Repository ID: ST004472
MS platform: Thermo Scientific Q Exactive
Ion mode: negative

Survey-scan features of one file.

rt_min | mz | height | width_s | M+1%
12.23 | 187.080 | 1.3e6 | 43 | -
12.23 | 245.097 | 3.7e7 | 43 | -
12.23 | 371.159 | 5.9e6 | 38 | 1
12.23 | 90.019 | 2.0e6 | 43 | -
12.24 | 118.041 | 1.2e7 | 44 | -
12.24 | 105.038 | 9.7e6 | 45 | 1
12.24 | 92.034 | 2.4e7 | 44 | -
12.24 | 74.023 | 1.2e7 | 43 | -
12.24 | 123.048 | 1.1e7 | 43 | -
12.24 | 149.055 | 6.9e6 | 44 | -
12.24 | 136.051 | 3.0e6 | 43 | -
12.24 | 166.062 | 9.6e5 | 42 | -
12.25 | 154.062 | 2.3e6 | 44 | -
12.25 | 89.043 | 1.4e6 | 40 | -
12.26 | 185.157 | 1.1e6 | 20 | -
12.29 | 91.031 | 1.0e6 | 19 | -
12.29 | 184.993 | 9.6e5 | 9 | -
12.30 | 246.100 | 9.9e5 | 41 | -
12.35 | 145.014 | 3.6e7 | 13 | -
12.35 | 101.024 | 8.0e6 | 13 | 5
12.35 | 195.051 | 2.3e6 | 36 | -
12.38 | 146.017 | 2.2e6 | 13 | 12
12.39 | 201.071 | 3.6e6 | 35 | -
12.40 | 96.045 | 2.6e6 | 10 | 6
12.41 | 140.035 | 5.3e6 | 10 | -
12.41 | 184.025 | 3.2e6 | 10 | 9
12.44 | 200.020 | 1.3e6 | 8 | -
12.49 | 399.154 | 1.2e6 | 7 | -
12.49 | 213.071 | 6.3e6 | 8 | 1
12.49 | 207.051 | 2.0e6 | 8 | -
12.49 | 210.061 | 1.5e6 | 8 | 22
12.71 | 165.019 | 1.6e6 | 8 | 9
12.76 | 245.043 | 1.3e7 | 8 | 7
12.76 | 85.999 | 1.2e6 | 108 | -
12.79 | 348.087 | 1.4e6 | 8 | 13
12.82 | 71.013 | 1.1e6 | 10 | 5
12.83 | 265.082 | 1.4e6 | 8 | 13
12.83 | 115.003 | 9.9e6 | 9 | 5
12.85 | 159.029 | 1.7e6 | 11 | 7
12.91 | 146.966 | 3.2e6 | 21 | -
12.93 | 126.905 | 1.7e6 | 103 | -
13.10 | 251.070 | 4.6e6 | 8 | 8
13.17 | 145.014 | 6.0e7 | 9 | 6
13.17 | 101.024 | 1.3e7 | 9 | 4
13.17 | 332.991 | 9.7e5 | 7 | 11
13.19 | 140.035 | 8.1e6 | 9 | 7
13.19 | 184.025 | 5.1e6 | 9 | 7
13.19 | 96.045 | 4.1e6 | 9 | 5
13.22 | 188.056 | 2.1e7 | 7 | 8
13.22 | 117.019 | 8.9e6 | 8 | 5
13.22 | 182.009 | 2.3e6 | 10 | 7
13.22 | 94.030 | 1.7e6 | 11 | 6
13.22 | 167.997 | 1.5e6 | 9 | 4
13.22 | 144.066 | 1.3e6 | 20 | -
13.22 | 138.019 | 1.2e6 | 13 | 8
13.24 | 348.086 | 3.9e6 | 7 | 12
13.24 | 108.012 | 2.4e6 | 20 | 2
13.26 | 201.071 | 1.1e7 | 17 | -
13.26 | 198.061 | 2.1e6 | 17 | 18
13.26 | 305.044 | 1.4e6 | 32 | 11
13.26 | 200.067 | 1.2e6 | 17 | -
13.28 | 115.003 | 1.5e7 | 8 | 4
13.28 | 195.051 | 7.3e6 | 19 | 10
13.28 | 161.045 | 2.7e6 | 8 | 7
13.28 | 71.013 | 1.6e6 | 8 | 5
13.30 | 147.029 | 7.1e6 | 8 | 6
13.30 | 146.966 | 1.6e6 | 11 | -
13.30 | 88.040 | 1.4e6 | 24 | -
13.30 | 129.019 | 1.2e6 | 8 | 5
13.32 | 118.051 | 5.9e7 | 16 | 5
13.32 | 72.009 | 1.4e6 | 15 | -
13.38 | 251.070 | 5.7e6 | 8 | 9
13.38 | 164.038 | 2.7e6 | 13 | -
13.38 | 87.008 | 1.6e6 | 25 | 4
13.40 | 201.025 | 2.2e6 | 64 | 11
13.45 | 188.056 | 1.8e7 | 8 | 7
13.45 | 144.077 | 1.6e6 | 13 | 6
13.45 | 131.035 | 1.4e6 | 16 | 6
13.47 | 136.024 | 1.9e6 | 6 | -
13.47 | 132.965 | 1.7e6 | 6 | -
13.47 | 244.113 | 9.6e5 | 67 | -
13.49 | 212.092 | 1.3e6 | 8 | 11
13.51 | 117.019 | 1.6e7 | 8 | 5
13.51 | 320.092 | 1.9e6 | 9 | 9
13.51 | 152.002 | 1.6e6 | 18 | 4
13.51 | 73.029 | 1.4e6 | 11 | -
13.55 | 166.014 | 3.5e7 | 12 | 8
13.55 | 122.024 | 9.9e6 | 12 | 6
13.55 | 147.029 | 5.6e6 | 8 | 6
13.55 | 304.060 | 3.2e6 | 13 | 11
13.58 | 145.061 | 3.5e7 | 12 | 6
13.58 | 74.024 | 2.2e7 | 16 | 2
13.61 | 182.009 | 3.9e6 | 8 | 8
13.61 | 94.030 | 3.9e6 | 10 | 5
13.61 | 127.051 | 2.8e6 | 12 | 5
13.61 | 103.003 | 2.7e6 | 7 | -
13.61 | 403.555 | 2.5e6 | 8 | 30
13.61 | 138.019 | 2.2e6 | 8 | 7
13.61 | 75.008 | 1.8e6 | 87 | -
13.61 | 71.013 | 1.2e6 | 11 | 3
